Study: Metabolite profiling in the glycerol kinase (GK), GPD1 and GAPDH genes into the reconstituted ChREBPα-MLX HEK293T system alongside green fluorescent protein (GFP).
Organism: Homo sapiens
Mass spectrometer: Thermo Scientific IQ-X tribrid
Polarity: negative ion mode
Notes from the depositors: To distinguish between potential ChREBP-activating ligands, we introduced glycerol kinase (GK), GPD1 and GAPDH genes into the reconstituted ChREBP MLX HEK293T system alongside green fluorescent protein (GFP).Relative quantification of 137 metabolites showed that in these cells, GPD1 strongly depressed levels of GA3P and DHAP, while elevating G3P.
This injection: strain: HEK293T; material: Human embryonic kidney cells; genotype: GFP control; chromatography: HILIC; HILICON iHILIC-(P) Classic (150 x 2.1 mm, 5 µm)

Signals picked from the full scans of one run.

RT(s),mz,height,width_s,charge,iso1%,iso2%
116,476.278,3.9e4,6,-,-,-
116,169.992,3.6e4,7,-,-,-
116,285.115,3.3e4,6,-,-,-
116,289.140,2.8e4,4,-,-,-
116,107.050,2.4e4,13,-,-,-
116,96.960,1.9e4,12,-,-,-
116,88.004,1.5e4,41,-,-,-
116,356.182,1.3e4,16,-,-,-
117,187.061,1.9e5,13,-,-,-
117,98.061,1.2e5,6,-,-,-
117,91.030,1.2e5,71,-,-,-
117,245.139,1.0e5,18,-,-,-
117,144.103,8.6e4,6,-,-,-
117,73.029,8.3e4,27,-,-,-
117,172.007,7.9e4,4,-,-,-
117,229.119,6.0e4,6,-,-,-
117,93.034,5.9e4,9,-,-,-
117,212.036,5.6e4,4,-,-,-
117,228.010,5.3e4,4,-,-,-
117,98.967,5.2e4,71,-,-,-
117,156.066,5.1e4,6,-,-,-
117,151.040,4.5e4,12,-,-,-
117,261.124,4.0e4,9,-,-,-
117,237.091,3.9e4,7,-,-,-
117,274.138,3.0e4,36,-,-,-
117,125.900,2.4e4,35,-,-,-
117,305.124,2.2e4,36,-,-,-
117,82.030,2.2e4,41,-,-,-
117,295.807,2.0e4,79,-,-,-
117,205.160,2.0e4,66,-,-,-
117,157.062,2.0e4,67,-,-,-
117,95.986,1.7e4,18,-,-,-
117,84.009,1.7e4,16,-,-,-
117,95.025,1.6e4,52,-,-,-
117,124.040,1.6e4,48,-,-,-
117,109.942,1.6e4,55,-,-,-
117,217.144,1.6e4,13,-,-,-
119,450.262,1.1e5,7,-,-,-
119,153.067,9.1e4,6,-,-,-
119,153.981,5.4e4,6,-,-,-
119,330.167,4.7e4,9,-,-,-
119,200.129,3.7e4,6,-,-,-
120,133.051,7.3e4,9,-,-,-
120,153.023,5.0e4,7,-,-,-
120,134.061,4.9e4,6,-,-,-
120,374.139,4.9e4,6,-,-,-
120,85.066,4.5e4,9,-,-,-
120,169.017,4.2e4,9,-,-,-
120,610.372,4.1e4,6,-,-,-
120,438.298,3.3e4,6,-,-,-
120,419.256,1.5e4,6,-,-,-
120,132.029,1.5e4,10,-,-,-
122,437.267,8.9e4,6,-,-,-
122,304.122,4.2e4,9,-,-,-
122,114.092,2.1e4,6,-,-,-
122,401.203,1.8e4,7,-,-,-
123,173.082,1.9e5,19,1,10,-
123,147.066,1.8e5,12,1,7,-
123,199.115,1.5e5,7,-,-,-
123,231.124,1.1e5,9,-,-,-
123,275.150,1.1e5,6,-,-,-
123,201.034,1.0e5,10,-,-,-
123,563.346,8.4e4,6,-,-,-
123,540.330,7.5e4,9,1,36,-
123,237.010,6.3e4,7,-,-,-
123,461.267,5.6e4,6,-,-,-
123,259.130,4.7e4,16,-,-,-
123,520.340,4.7e4,6,-,-,-
123,566.346,3.7e4,9,-,-,-
123,393.241,2.9e4,6,-,-,-
123,457.234,2.5e4,6,-,-,-
123,220.028,1.9e4,6,-,-,-
123,239.007,1.8e4,7,-,-,-
124,111.082,2.0e5,6,-,-,-
124,155.071,1.6e5,7,-,-,-
124,568.361,7.2e4,6,1,26,-
124,204.033,5.4e4,9,-,-,-
124,93.071,5.2e4,6,-,-,-
124,328.187,4.4e4,9,-,-,-
124,580.325,4.4e4,6,-,-,-
124,199.072,3.9e4,9,-,-,-
124,295.140,3.8e4,6,-,-,-
124,205.144,3.5e4,6,-,-,-
124,198.118,3.5e4,6,-,-,-
124,221.103,3.2e4,9,-,-,-
124,273.091,2.5e4,13,-,-,-
124,261.170,2.2e4,18,-,-,-
124,196.910,2.0e4,6,-,-,-
124,227.201,2.0e4,6,-,-,-
124,360.177,1.8e4,7,-,-,-
124,221.093,1.8e4,6,-,-,-
126,206.049,2.1e5,9,1,7,-
126,99.009,1.8e5,7,-,-,-
126,144.067,1.4e5,11,-,-,-
126,151.007,1.4e5,7,-,-,-
126,203.129,1.3e5,12,1,11,-
126,111.045,1.2e5,21,-,-,-
126,219.087,1.2e5,14,-,-,-
126,537.330,1.1e5,6,-,-,-
126,83.050,1.0e5,7,-,-,-
